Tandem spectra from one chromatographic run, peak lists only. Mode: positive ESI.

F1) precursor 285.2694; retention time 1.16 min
-----
93.0668=42
105.0325=33
109.0974=34
111.0770=34
113.0617=36
121.1012=40
123.1189=33
131.1058=37
135.1176=100
139.1096=70
139.1488=60
143.1045=33
153.1251=48
163.1470=66
167.1436=33
177.0484=34
177.0907=40
177.1640=54
187.1668=49
201.1827=88
209.1891=49
215.1981=48
229.2253=66
243.2297=37
247.0746=36
247.2401=63
255.1245=34
269.2442=43
-----

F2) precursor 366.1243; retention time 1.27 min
-----
147.1212=96
167.0305=85
187.0209=77
200.8542=100
243.0944=65
243.2077=69
267.2669=85
285.2748=92
292.1006=77
320.1446=85
333.9107=92
337.1592=89
-----

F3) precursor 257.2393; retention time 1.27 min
-----
101.0595=63
103.0755=76
109.0809=37
109.1006=100
111.1190=66
113.0619=37
115.0770=39
117.0931=85
123.1146=59
129.0887=59
131.1047=56
135.1143=41
149.1311=80
153.1245=66
159.1400=83
163.0727=61
163.1352=42
163.1553=41
164.1371=41
167.1410=78
181.1647=47
187.1677=78
188.1756=56
202.1836=44
215.1987=78
217.0810=39
230.2229=41
255.2320=42
-----

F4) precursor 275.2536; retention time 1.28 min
-----
76.0407=5
95.0840=5
103.0748=7
109.1016=6
111.0813=6
115.0556=5
122.1020=5
146.1174=5
166.0812=5
166.9329=5
167.9259=5
181.1596=5
187.1670=4
188.1757=5
213.1125=5
219.2100=4
223.1039=5
236.8878=4
239.0593=5
239.2392=5
257.2445=100
258.2504=16
-----

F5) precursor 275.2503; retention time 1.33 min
-----
103.0781=7
117.0906=6
160.1423=6
162.1108=7
167.1404=10
174.1610=8
179.0595=6
188.1784=6
195.1002=8
201.1821=5
219.2036=6
233.2058=6
237.2185=7
247.9789=8
256.2400=6
257.2464=100
258.2513=18
269.9085=8
-----

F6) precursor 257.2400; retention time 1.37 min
-----
97.0639=43
101.0651=38
103.0750=100
107.0842=44
111.0829=38
112.0842=43
113.1316=43
117.0898=44
121.0993=38
123.1176=46
131.1076=62
132.1106=36
135.1148=89
136.1214=41
139.1117=79
145.1208=39
149.1324=36
153.1312=48
173.1533=79
184.1311=43
185.9188=36
191.1878=48
195.1723=43
195.9147=39
211.1348=36
216.1389=36
239.1454=49
239.2347=39
-----

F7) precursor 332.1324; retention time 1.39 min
-----
105.0323=22
106.0334=5
149.0577=100
150.0603=16
151.0661=6
167.0717=5
215.1286=5
246.0578=6
315.1237=6
-----

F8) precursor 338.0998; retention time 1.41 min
-----
151.0930=29
163.0715=23
179.0701=20
207.0524=24
216.9873=20
239.2358=55
248.9879=22
253.0166=25
257.2449=100
275.2562=40
302.1071=20
306.0490=25
321.2021=20
-----

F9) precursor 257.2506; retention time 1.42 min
-----
89.0620=41
93.0669=34
99.0859=33
103.0749=62
111.1155=41
121.0891=41
125.0961=70
135.1165=42
139.1102=64
143.1076=42
149.1307=100
150.1195=39
151.1125=34
153.0200=36
154.1298=42
163.1503=36
173.1534=84
181.1545=34
187.1651=38
195.1712=45
196.1763=50
201.1901=53
210.0067=38
214.0220=42
215.2011=59
219.2048=94
233.9806=41
239.1501=47
-----

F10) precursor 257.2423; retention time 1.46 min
-----
89.0620=7
95.0859=6
96.0899=7
103.0743=26
107.0842=7
111.0813=11
111.1211=7
117.0876=7
121.1000=10
125.0969=8
126.0974=6
129.1248=7
135.1189=6
136.1237=7
139.1107=17
139.1516=6
145.1204=12
163.1384=7
164.0861=7
167.1436=7
173.1523=9
177.1650=6
206.1837=6
219.2045=9
225.0205=7
228.2319=7
234.9913=8
257.2452=100
-----

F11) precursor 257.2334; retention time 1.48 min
-----
95.0852=84
97.0677=43
103.0727=57
105.0326=47
107.0862=41
109.0977=39
111.0810=76
111.1190=45
113.0956=49
115.0727=51
117.0894=94
123.1190=39
125.0946=76
135.1164=67
139.1049=53
145.1217=90
160.1422=41
173.1528=100
174.1583=49
178.0366=47
181.1605=49
187.1686=61
199.8074=47
201.1797=41
207.1382=51
215.2023=63
219.2124=75
233.2022=41
-----

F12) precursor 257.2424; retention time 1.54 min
-----
95.0839=7
97.0982=6
103.0749=20
107.0821=14
109.0993=8
115.1089=8
117.0909=12
118.0923=13
125.0980=7
131.1024=6
139.1079=9
145.1210=12
159.1366=7
163.0794=7
163.1464=11
182.0408=8
187.1676=7
193.0394=7
194.9445=7
195.1722=7
201.1858=14
217.9665=7
219.2095=7
221.1866=7
234.9547=7
237.1877=8
255.1208=7
257.2452=100
-----

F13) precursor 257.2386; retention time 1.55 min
-----
95.0820=34
97.0638=38
103.0745=93
104.0730=41
111.0813=69
115.1068=39
117.0891=74
121.1023=38
123.1146=67
135.1118=34
137.0950=46
139.1120=74
143.0597=36
145.1204=38
149.1321=100
153.1282=56
159.1368=67
163.0791=56
163.1350=36
181.0710=39
183.0831=41
191.1594=52
207.0982=36
219.2079=62
220.1962=46
221.0329=39
223.0088=44
255.1240=36
-----

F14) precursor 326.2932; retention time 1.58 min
-----
95.0846=18
101.0588=10
115.0726=8
123.1168=13
125.1304=6
131.1069=8
145.1240=8
145.9683=7
149.1004=7
170.1618=6
181.0844=6
187.1596=6
191.0033=6
192.9896=6
204.0542=8
205.0403=6
205.1770=6
258.0730=6
265.2591=14
266.2591=9
267.2669=30
285.2778=100
286.2788=15
287.1976=6
287.2785=6
288.2734=7
303.2881=36
304.2876=16
-----

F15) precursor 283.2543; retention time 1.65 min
-----
91.0525=37
111.0785=61
113.1337=35
115.9595=42
121.1044=46
125.0980=49
129.0954=37
133.0491=42
147.0320=35
149.1296=37
155.1745=35
163.1477=49
167.1050=44
177.1676=35
179.1100=42
185.1516=70
187.0128=40
191.1656=39
195.1695=39
213.9172=42
219.2099=37
224.1712=37
241.2221=39
262.9765=37
265.0181=39
265.2507=100
266.2482=67
281.1382=44
-----

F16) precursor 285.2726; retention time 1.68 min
-----
97.0991=28
101.0649=28
103.0739=29
109.0995=46
111.0834=31
111.1153=83
117.0905=64
125.0966=76
126.0996=36
145.1200=28
149.1318=53
150.1268=29
151.0099=29
159.1367=33
167.1405=51
173.1514=40
177.1632=31
187.1696=45
191.1788=70
201.1849=60
204.0537=31
215.1985=49
229.2198=100
231.1306=31
241.2221=29
243.2334=70
265.1386=31
265.2533=38
-----

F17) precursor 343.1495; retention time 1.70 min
-----
105.0315=31
161.0542=8
163.0738=100
164.0812=11
179.0647=7
181.0443=7
185.0603=6
193.0559=7
211.1723=6
227.0380=7
258.8786=6
283.0215=7
295.9734=6
318.9185=7
333.2280=7
341.2666=4
-----

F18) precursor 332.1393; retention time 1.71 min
-----
105.0320=22
135.1187=11
149.0594=100
150.0625=16
150.1096=8
205.9438=10
229.1218=8
296.2643=8
-----

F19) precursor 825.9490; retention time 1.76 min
-----
109.0621=100
332.2197=89
416.7880=74
445.9115=82
451.8973=70
581.9310=70
749.4898=74
760.2289=89
-----

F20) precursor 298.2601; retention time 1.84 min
-----
109.1021=9
117.0065=5
123.1181=8
131.1046=7
137.1321=6
156.1816=5
159.1367=6
187.1649=5
195.8894=7
197.1269=5
200.1616=5
237.2138=6
238.0764=5
239.2354=11
240.2348=6
243.0410=5
257.1316=6
257.2456=100
258.2502=10
259.2465=4
259.2817=5
260.2526=5
265.1118=6
275.2091=5
275.2557=30
276.2732=6
277.2678=6
282.0422=5
-----

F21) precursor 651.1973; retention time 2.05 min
-----
231.0458=8
255.2350=10
262.1098=8
307.9927=9
329.2404=7
332.2269=7
337.1018=100
338.1092=24
339.1126=20
366.1480=7
385.0931=7
407.0993=7
487.1309=10
514.5683=8
526.5436=7
561.9238=7
562.1500=8
603.1032=8
621.6065=7
631.1453=8
-----

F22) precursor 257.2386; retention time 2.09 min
-----
98.0653=41
99.0779=37
101.0608=64
103.0755=100
111.0791=81
111.1166=39
115.0769=37
117.0869=66
121.0999=37
123.1167=41
125.0257=39
131.1046=42
135.1187=85
139.1174=37
139.1478=37
140.0249=39
149.1323=39
159.1373=61
163.0712=42
187.1677=41
190.1223=49
196.1399=47
197.1157=44
205.1761=73
208.9936=41
239.1288=39
245.1471=39
255.1239=63
-----

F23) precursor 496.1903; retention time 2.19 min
-----
110.0359=13
115.0406=10
125.0568=9
127.0389=10
133.0513=9
143.0382=10
146.0235=10
163.1094=10
170.0554=17
179.0353=10
185.0794=100
190.0975=9
221.0947=10
227.0886=11
252.0969=10
263.0888=9
264.0930=9
275.0705=11
279.1202=10
281.0919=16
301.1123=9
301.1503=10
317.1242=13
318.1624=10
336.2141=9
423.1355=9
425.1460=9
453.3987=10
-----

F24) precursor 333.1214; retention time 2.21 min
-----
104.8512=6
105.0316=25
112.1187=5
123.0417=9
128.0628=5
128.1078=5
137.0564=12
139.0549=5
149.0579=100
150.0629=24
151.1001=6
159.9811=6
161.0995=6
167.0697=32
174.1083=6
181.0468=5
188.0690=5
196.0480=6
200.0827=5
219.0655=6
239.0498=5
269.0930=5
273.1034=6
288.1281=6
291.0818=5
298.0393=5
317.1206=5
331.2020=7
-----

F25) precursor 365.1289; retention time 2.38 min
-----
105.0326=54
127.0726=59
153.0913=54
163.0715=100
181.0470=54
183.0804=73
195.0945=51
197.1019=66
201.0403=46
209.0786=49
210.0903=78
211.0943=51
234.1218=32
243.0985=46
267.2756=90
273.9903=51
283.0717=51
285.2790=49
287.0461=63
329.1143=46
329.1720=61
349.2249=56
363.1698=54
-----

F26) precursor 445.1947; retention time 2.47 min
-----
105.0704=6
121.1039=4
167.1075=6
191.0720=4
235.1337=8
247.1328=22
265.1424=100
266.1466=22
-----

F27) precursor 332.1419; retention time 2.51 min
-----
98.0594=9
105.0346=36
106.0362=8
108.0201=8
109.0537=8
122.0337=9
137.0562=7
149.0590=100
150.0645=8
151.0382=8
163.0739=10
171.0993=8
172.1150=9
181.0515=9
199.0632=8
234.1172=8
238.0978=10
239.2035=9
243.0812=9
247.0137=11
280.0656=8
311.1163=8
330.2240=5
-----

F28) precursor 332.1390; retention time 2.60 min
-----
97.0285=6
105.0327=36
126.0995=6
133.0605=6
149.0586=100
150.0638=18
151.0635=8
151.0929=6
160.9785=6
165.0296=7
172.1112=6
178.8678=7
179.0593=6
201.0035=6
213.0427=6
224.0610=7
231.0881=6
233.0901=6
234.0594=8
235.0856=6
237.0896=6
245.1595=7
255.0979=7
277.1222=11
279.1547=6
302.1587=7
307.0408=8
308.2090=6
-----

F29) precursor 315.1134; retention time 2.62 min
-----
105.0333=49
106.0313=6
115.0577=7
131.0500=6
147.0151=7
148.9936=6
149.0589=100
150.0633=11
151.0391=6
163.0384=6
175.1199=6
185.0873=8
194.1154=6
199.0830=7
202.0846=7
203.1090=6
205.1030=7
206.0751=6
207.0867=6
209.1086=6
211.0729=7
225.0862=6
233.1358=6
237.0927=6
239.2252=6
279.1379=21
295.0916=6
296.1479=7
-----

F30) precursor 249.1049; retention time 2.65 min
-----
115.0519=51
116.0616=67
127.0536=39
128.0640=100
130.0754=54
133.1041=39
141.0704=41
147.0754=41
159.0821=74
161.9967=44
167.0022=36
167.0485=36
169.0614=36
171.0785=38
172.0525=36
175.0752=36
187.0744=61
190.0593=36
201.0571=39
203.1062=43
204.0750=77
205.0822=36
217.0340=44
220.1037=41
221.1159=82
232.1169=38
234.0839=61
235.0796=44
-----

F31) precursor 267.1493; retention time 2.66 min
-----
99.0404=7
103.0529=6
105.0346=10
109.1005=9
111.0414=6
115.0566=13
115.9594=6
116.0596=11
117.0345=7
128.0599=11
129.0655=11
132.0054=7
141.0668=14
144.0528=7
145.0582=7
146.0668=6
146.9910=6
159.0812=9
189.0573=6
189.0903=10
206.0910=6
215.0556=7
223.1335=7
247.2466=6
248.8843=6
249.1116=100
250.1169=19
265.1383=22
-----

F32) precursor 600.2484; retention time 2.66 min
-----
129.0706=7
131.0818=5
141.0674=6
142.0816=6
145.0642=5
147.0767=5
157.0774=6
159.0840=10
171.0814=6
181.0511=5
181.0870=6
187.0755=13
204.0729=9
218.0516=11
219.1010=12
233.0777=9
249.1110=100
250.1149=23
251.1253=5
258.0890=5
265.1048=8
267.1201=48
268.1245=7
337.0960=5
351.0701=5
401.1647=5
421.1913=7
435.1704=6
-----

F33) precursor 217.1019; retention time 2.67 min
-----
91.0543=6
103.0553=7
105.0346=6
109.0642=6
111.0434=12
112.0451=6
115.0505=8
125.0947=6
126.1263=6
131.0500=6
142.9717=6
153.0912=8
155.0704=43
157.0674=6
159.0834=13
161.0290=6
173.0806=100
174.0712=11
176.1238=6
177.1384=6
184.1202=7
189.0930=9
191.1051=6
194.0489=6
195.0528=8
198.0520=6
199.0954=16
215.0003=6
-----

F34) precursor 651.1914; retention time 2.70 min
-----
122.0799=7
238.0121=6
266.1456=7
267.1131=6
271.1001=6
295.0916=6
307.1480=10
315.1801=6
325.1586=6
335.1434=7
336.9621=8
337.1030=100
338.1099=33
339.1066=9
339.1423=6
353.1220=6
371.2063=6
406.3376=6
407.1917=7
413.0945=6
428.1195=7
436.1664=6
539.3539=7
551.1177=6
581.6002=6
594.5455=7
596.2823=6
635.2930=6
-----

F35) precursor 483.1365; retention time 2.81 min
-----
107.0532=7
108.0160=14
110.0336=8
123.0064=9
123.0417=8
125.0256=8
125.0590=7
137.0588=8
140.0437=8
150.8827=8
153.0553=9
153.1305=9
169.0484=9
181.0486=100
199.0576=11
222.0744=9
229.2270=8
232.0652=9
242.0749=9
257.1252=8
268.9813=8
285.1104=8
285.2533=9
305.0651=9
313.0931=9
315.1270=8
323.1453=8
343.0975=22
-----

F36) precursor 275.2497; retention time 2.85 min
-----
101.0608=10
102.9644=9
108.0945=8
120.0868=7
135.1092=9
138.1280=8
142.0957=7
158.0756=7
178.8305=9
194.0931=8
194.1180=8
204.1018=7
210.1015=7
229.1216=7
231.0245=8
231.1031=8
232.0561=7
232.1167=7
233.0779=7
234.0837=8
237.0650=7
241.1412=6
257.2450=100
258.2508=17
261.1318=7
273.1136=6
273.1613=7
-----

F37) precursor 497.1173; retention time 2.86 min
-----
107.0498=5
111.1147=4
139.0394=7
169.0846=5
177.1648=4
181.0479=100
182.0504=23
185.1143=5
199.0605=27
209.0808=4
267.1519=5
300.0197=4
313.0938=4
315.1531=4
325.0930=20
326.0947=7
337.1015=21
338.1036=9
343.0989=23
356.9729=4
451.3098=5
495.2472=6
-----

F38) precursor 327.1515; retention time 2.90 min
-----
95.0878=11
109.1015=16
113.0597=8
122.0349=8
123.1157=14
131.1082=8
133.0654=12
137.0580=18
138.0603=9
139.1112=14
148.0704=9
163.0744=23
165.1676=9
173.1548=8
175.0725=8
185.1084=8
227.0589=12
254.0928=8
267.1650=9
267.2636=16
281.1114=9
284.0291=10
285.2775=100
286.2813=22
295.1242=10
296.1171=8
303.2860=29
325.1630=8
-----

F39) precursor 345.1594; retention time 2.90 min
-----
105.0348=17
105.0672=7
106.0364=7
109.0642=7
111.0351=8
122.0362=7
123.0419=7
125.0235=7
137.0592=54
151.1491=7
163.0748=92
164.0766=10
177.0910=7
181.0484=7
185.1144=100
189.0984=7
191.0351=8
193.0586=7
195.0944=9
215.1431=8
228.0966=8
271.0887=7
273.1911=8
281.1281=8
295.1354=11
299.1148=7
311.1445=8
343.0844=8
-----

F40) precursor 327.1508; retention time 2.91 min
-----
97.1010=13
103.0744=12
119.0498=8
123.0792=9
133.0632=25
135.0762=9
137.0591=32
137.1352=9
145.0625=9
151.0759=12
163.0745=25
193.0973=13
208.9878=9
236.1079=9
237.0818=8
237.1539=9
249.2594=14
267.2684=30
283.1174=10
285.2766=100
286.2807=19
287.2851=10
295.1297=16
296.1353=9
303.2898=26
307.1906=12
311.0497=8
320.6996=8
-----

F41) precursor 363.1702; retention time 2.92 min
-----
95.0877=30
102.0666=38
103.0552=34
105.0692=37
122.0364=30
131.0727=30
133.0616=29
137.0605=100
153.0223=29
163.0753=89
164.0778=53
167.0725=33
171.0655=32
176.0788=32
195.0638=33
197.0654=30
205.0744=36
217.1072=30
235.1374=36
237.1233=37
267.0699=38
282.0963=30
289.1760=33
295.1301=56
295.1666=33
311.0918=30
325.2373=30
327.2339=32
-----

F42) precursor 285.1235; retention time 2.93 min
-----
97.0696=54
97.1009=54
113.0596=56
117.0839=56
121.1020=54
123.1166=66
135.1186=61
137.1344=61
153.1340=66
154.9639=68
155.1050=63
164.0655=56
173.0919=59
184.1308=56
209.1113=66
209.1887=66
215.1939=63
234.1506=61
247.0838=78
251.1192=100
257.2462=61
261.0388=59
265.1424=59
269.0008=63
269.1385=61
271.1114=61
283.1175=63
283.1477=73
-----

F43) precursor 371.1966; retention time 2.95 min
-----
91.0538=18
109.1011=16
121.1026=15
122.0737=15
133.1006=89
134.1085=13
135.0818=9
135.1178=9
137.0950=50
138.1012=11
145.0520=11
147.1148=10
149.1314=18
161.0914=6
163.1510=8
173.1309=7
191.1427=100
192.1456=28
193.1514=10
209.1520=54
210.1531=9
211.1686=10
220.1378=6
223.1362=7
229.2088=7
354.1236=7
369.1649=7
369.2162=19
-----

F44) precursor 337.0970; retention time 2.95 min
-----
101.0587=36
105.0365=27
120.9905=33
124.0759=36
137.1274=30
173.1337=33
174.0794=29
189.0436=30
191.0554=29
191.1488=30
195.0942=43
195.1498=33
219.1655=34
223.0946=29
235.1068=36
245.1562=51
257.2498=30
257.2781=33
283.0546=30
283.1650=29
291.1767=30
292.0561=34
295.1528=31
303.2446=34
319.2555=31
326.1485=36
328.1263=31
335.1792=100
-----

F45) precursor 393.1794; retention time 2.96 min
-----
91.8795=82
137.0622=89
149.0197=100
167.0751=68
168.0391=79
191.0664=82
191.1406=71
195.0804=71
211.0651=89
211.0876=86
215.0671=79
227.0317=71
233.0813=75
239.0527=71
241.0921=89
264.1679=89
280.0821=82
300.2262=71
310.6604=89
322.1323=79
322.1823=79
332.2194=86
337.2318=86
347.0950=79
359.1887=96
377.1798=79
391.1679=86
391.3921=71
-----

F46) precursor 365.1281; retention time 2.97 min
-----
123.1189=25
148.0508=28
149.0595=30
151.0439=25
157.0673=33
163.0764=30
164.0732=30
171.0941=25
204.0734=28
208.0805=28
218.1217=24
227.0558=25
231.0487=33
231.1333=28
232.0713=26
235.8818=29
236.1379=100
243.0998=72
244.0648=26
244.1003=25
245.0660=25
269.1182=30
301.1606=25
303.2967=32
305.0859=25
308.0867=28
311.1899=32
326.2240=28
-----

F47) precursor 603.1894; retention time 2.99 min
-----
115.0533=82
123.0372=89
130.0866=82
159.0820=89
197.0123=75
201.0879=86
205.0857=75
207.0956=82
215.0496=75
215.0845=71
236.1108=71
265.0993=86
266.1258=82
286.0327=71
307.1556=86
313.1534=100
336.9981=79
337.1038=71
338.0976=71
353.1739=96
368.1172=79
394.1897=71
402.1773=93
415.1550=71
555.8084=96
578.1715=86
583.1157=82
600.7028=86
-----

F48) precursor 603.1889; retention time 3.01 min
-----
105.0324=29
107.0819=36
171.1356=30
185.0790=37
186.1190=41
191.0416=33
206.0896=29
207.0578=34
209.0538=34
225.1483=29
242.0067=41
260.0984=31
260.1305=30
267.1582=29
275.0902=33
281.1011=30
302.1100=30
319.1063=31
331.1041=30
332.1324=37
335.1830=30
337.1008=31
365.1373=29
383.1328=30
386.1547=41
402.1638=30
414.2828=29
415.1591=100
-----

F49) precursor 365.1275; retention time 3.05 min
-----
105.0712=66
107.0841=69
109.0974=62
115.0747=66
127.0748=78
137.0590=72
137.0995=75
143.0905=69
151.9837=62
153.0567=66
195.0138=75
201.1247=75
217.1040=78
231.0941=75
243.0944=100
247.0839=59
250.2253=69
273.1220=62
277.1751=62
286.2851=62
320.2903=66
321.0593=62
323.1610=62
327.2375=75
345.1422=75
362.1945=66
363.1810=81
363.2813=75
-----

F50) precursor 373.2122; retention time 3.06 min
-----
107.0841=5
109.1008=15
119.0882=10
121.0977=5
123.0793=8
133.0857=5
135.1161=21
149.1346=5
159.9812=6
175.1460=15
191.1424=5
193.1592=27
194.1583=8
209.1576=11
211.1682=100
212.1693=13
221.1008=7
227.1218=5
235.0583=5
237.1203=6
253.1082=6
267.0643=6
275.1169=6
278.0829=5
289.0504=5
309.9183=6
355.1187=9
371.1794=6
-----

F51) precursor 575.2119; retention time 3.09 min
-----
95.0858=6
132.9779=6
137.0576=6
139.0339=6
149.0640=8
181.0923=6
185.0900=6
194.1236=6
199.0913=7
209.0770=10
215.0264=7
220.9914=6
228.9984=8
233.0760=6
251.1193=6
260.1340=6
263.0602=7
302.1760=7
315.1694=7
365.1341=100
365.6536=6
366.0796=6
366.1378=27
367.1372=9
381.0539=14
383.0514=6
406.0610=10
527.1917=7
-----

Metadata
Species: Homo sapiens
Mass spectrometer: maXis
Material: skin swab
Project: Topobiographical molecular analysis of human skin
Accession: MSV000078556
